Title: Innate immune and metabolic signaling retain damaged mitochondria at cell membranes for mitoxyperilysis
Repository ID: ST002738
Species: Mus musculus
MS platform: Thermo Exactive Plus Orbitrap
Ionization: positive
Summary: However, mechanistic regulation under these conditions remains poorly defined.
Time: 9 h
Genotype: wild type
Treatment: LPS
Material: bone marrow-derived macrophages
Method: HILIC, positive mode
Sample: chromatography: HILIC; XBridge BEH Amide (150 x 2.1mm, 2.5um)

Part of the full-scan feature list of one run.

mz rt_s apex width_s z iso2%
100.058 395 4.3e5 76 - -
166.108 395 4.2e5 11 - -
126.093 395 4.1e5 20 - -
180.096 395 3.4e5 70 - -
66.034 395 3.1e5 20 - -
109.101 395 3.0e5 65 - -
123.043 395 2.7e5 20 - -
237.221 395 2.7e5 124 - -
148.087 395 2.7e5 22 - -
82.033 395 2.4e5 18 - -
111.080 395 2.2e5 128 - -
143.106 395 2.2e5 79 - -
269.247 397 1.6e6 103 1 -
145.122 397 9.5e5 70 - -
243.170 397 8.8e5 105 1 -
265.252 397 5.7e5 106 - -
79.029 397 4.6e5 72 - -
95.085 397 3.0e5 47 - -
245.189 397 2.6e5 94 - -
74.080 402 5.7e5 31 - -
127.131 404 3.9e5 194 - -
83.049 406 5.5e5 9 - -
155.154 406 4.2e5 173 - -
74.103 406 2.9e5 36 - -
176.105 409 3.0e6 18 1 -
94.052 409 2.4e6 9 - -
135.079 409 2.3e6 18 - -
112.063 409 9.4e5 9 - -
140.058 409 7.1e5 9 - -
111.079 409 3.2e5 27 - -
100.050 409 2.7e5 105 - -
99.100 411 7.5e5 468 - -
124.123 415 3.3e5 34 - -
150.102 418 8.1e5 49 - -
83.049 418 7.2e5 25 - -
166.108 418 5.5e5 11 - -
238.154 418 5.0e5 103 - -
299.293 418 3.9e5 92 - -
97.065 418 2.7e5 96 - -
99.080 418 2.5e5 85 - -
109.063 418 2.4e5 52 - -
98.047 420 2.5e6 34 1 -
298.281 420 1.2e6 92 - -
149.095 420 1.0e6 25 - -
137.082 420 7.4e5 117 - -
154.097 420 6.7e5 99 - -
181.108 420 6.4e5 65 - -
72.044 420 5.7e5 108 - -
295.262 420 5.3e5 58 - -
108.068 420 4.3e5 20 - -
101.060 420 3.6e5 58 - -
111.117 420 3.5e5 31 - -
123.115 420 3.2e5 29 - -
101.066 420 3.0e5 23 - -
97.040 420 2.9e5 72 - -
153.077 420 2.7e5 97 - -
82.072 420 2.6e5 31 - -
83.036 420 2.5e5 27 - -
169.084 420 2.5e5 22 - -
263.236 420 2.4e5 22 - -
116.070 420 2.2e5 49 - -
346.221 422 1.0e6 27 1 -
148.112 422 3.8e5 92 - -
196.189 422 3.7e5 404 - -
109.076 422 3.7e5 16 - -
134.081 422 3.7e5 36 - -
312.289 427 5.4e5 61 - -
135.104 427 2.7e5 101 - -
165.077 429 2.0e6 25 1 -
156.077 429 1.5e6 22 - -
124.051 429 1.3e6 9 - -
162.090 429 5.6e5 106 - -
126.093 429 3.7e5 14 - -
82.042 429 3.1e5 22 - -
81.070 429 2.6e5 49 - -
182.092 429 2.3e5 18 - -
123.044 429 2.1e5 27 - -
104.070 433 2.1e6 16 - -
227.111 438 4.2e5 22 - -
171.049 438 2.3e5 18 - -
74.080 440 6.4e5 27 - -
229.109 440 4.9e5 20 - -
74.090 440 3.1e5 29 - -
173.047 440 2.5e5 16 - -
143.126 440 2.2e5 276 - -
160.074 445 2.7e5 34 - -
125.082 447 2.2e6 9 - -
176.105 447 1.4e6 13 - -
166.097 447 9.6e5 126 - -
166.109 447 4.3e5 11 - -
273.269 447 3.4e5 29 - -
247.241 447 2.3e5 16 - -
126.093 449 3.0e5 34 - -
339.288 451 1.4e6 11 1 -
820.603 451 4.0e5 11 - -
797.526 451 3.3e5 18 - -
134.096 451 2.7e5 157 - -
208.180 454 1.1e6 196 1 -
178.159 454 4.1e5 164 - -
223.216 454 2.6e5 154 - -
195.185 456 2.9e6 206 - -
243.182 456 1.5e6 18 2 -
485.358 456 7.5e5 18 1 -
74.113 456 6.8e5 20 - -
137.107 456 6.4e5 178 - -
384.771 456 6.0e5 18 - -
156.149 456 3.1e5 145 - -
126.111 456 2.8e5 208 - -
188.141 456 2.2e5 31 - -
172.169 456 2.1e5 70 - -
74.090 458 2.8e5 11 - -
125.084 460 1.4e6 22 - -
109.076 460 2.9e5 45 - -
86.060 460 2.4e5 171 - -
256.850 460 2.2e5 25 - -
94.052 463 9.0e5 11 - -
180.149 463 2.9e5 173 - -
86.079 463 2.5e5 38 - -
136.112 463 2.4e5 175 - -
181.133 465 3.9e5 164 - -
209.164 465 3.7e5 187 - -
146.154 465 2.5e5 192 - -
184.133 465 2.5e5 79 - -
74.089 467 2.6e5 25 - -
385.273 467 2.4e5 34 - -
175.034 472 4.2e5 9 - -
195.122 474 2.5e6 27 1 -
240.180 474 1.4e6 22 1 -
74.113 474 7.0e5 27 - -
129.138 474 2.4e5 102 - -
281.269 474 2.4e5 161 - -
170.154 474 2.4e5 212 - -
76.103 474 2.3e5 158 - -
212.212 476 2.3e6 107 - -
96.081 476 1.8e6 93 - -
221.201 476 1.5e6 204 1 -
165.138 476 1.0e6 196 1 -
211.180 476 6.8e5 453 - -
110.096 476 5.6e5 165 - -
415.210 476 4.9e5 104 1 -
226.143 476 3.7e5 103 - -
228.207 476 3.6e5 86 - -
74.103 476 3.4e5 27 - -
89.107 476 2.2e5 148 - -
152.143 478 2.9e6 251 - -
208.190 478 2.7e6 77 1 -
316.211 478 3.2e5 11 - -
83.049 478 2.5e5 11 - -
74.079 481 6.0e5 11 - -
196.154 481 4.2e5 20 - -
151.096 483 1.6e6 20 - -
90.055 483 1.2e6 14 - -
194.173 483 1.1e6 222 - -
257.185 483 9.2e5 52 1 -
460.268 483 7.8e5 63 1 -
247.216 483 5.1e5 281 - -
236.212 483 4.0e5 143 - -
168.123 483 2.6e5 16 - -
168.138 485 2.0e6 187 1 -
151.131 485 1.1e6 233 - -
399.026 485 8.1e5 20 1 -
377.044 485 3.3e5 27 - -
448.289 485 2.8e5 77 - -
90.091 485 2.4e5 68 - -
239.148 488 1.0e6 23 - -
284.206 488 7.5e5 27 - -
261.130 488 6.4e5 23 - -
300.168 488 5.8e5 92 1 39
153.147 488 3.1e5 219 - -
74.079 490 5.9e5 9 - -
388.268 490 2.1e5 71 - -
577.518 492 6.9e5 16 1 -
771.511 492 6.4e5 11 1 -
794.587 492 4.0e5 11 1 -
766.555 494 2.3e5 11 - -
328.232 499 4.2e5 25 - -
305.156 499 3.7e5 23 - -
488.300 501 6.0e5 89 - -
283.174 501 5.5e5 18 - -
300.201 501 4.3e5 16 - -
264.243 501 3.5e5 138 - -
428.355 501 3.4e5 25 - -
74.080 504 4.7e5 23 - -
183.162 506 1.5e6 93 1 34
141.102 506 7.6e5 39 - -
124.052 506 3.6e5 39 - -
372.292 508 6.5e5 18 1 -
254.222 508 5.2e5 159 1 -
489.303 508 2.2e5 75 - -
89.071 508 2.2e5 109 - -
758.566 510 5.1e5 51 1 -
744.552 510 3.1e5 56 - -
330.245 510 2.8e5 12 - -
213.196 513 1.6e6 292 - -
344.227 513 5.8e5 18 - -
372.258 513 2.2e5 14 - -
104.024 515 4.8e5 44 - -
349.182 515 2.6e5 9 - -
288.198 515 2.3e5 16 - -
127.100 515 2.3e5 32 - -
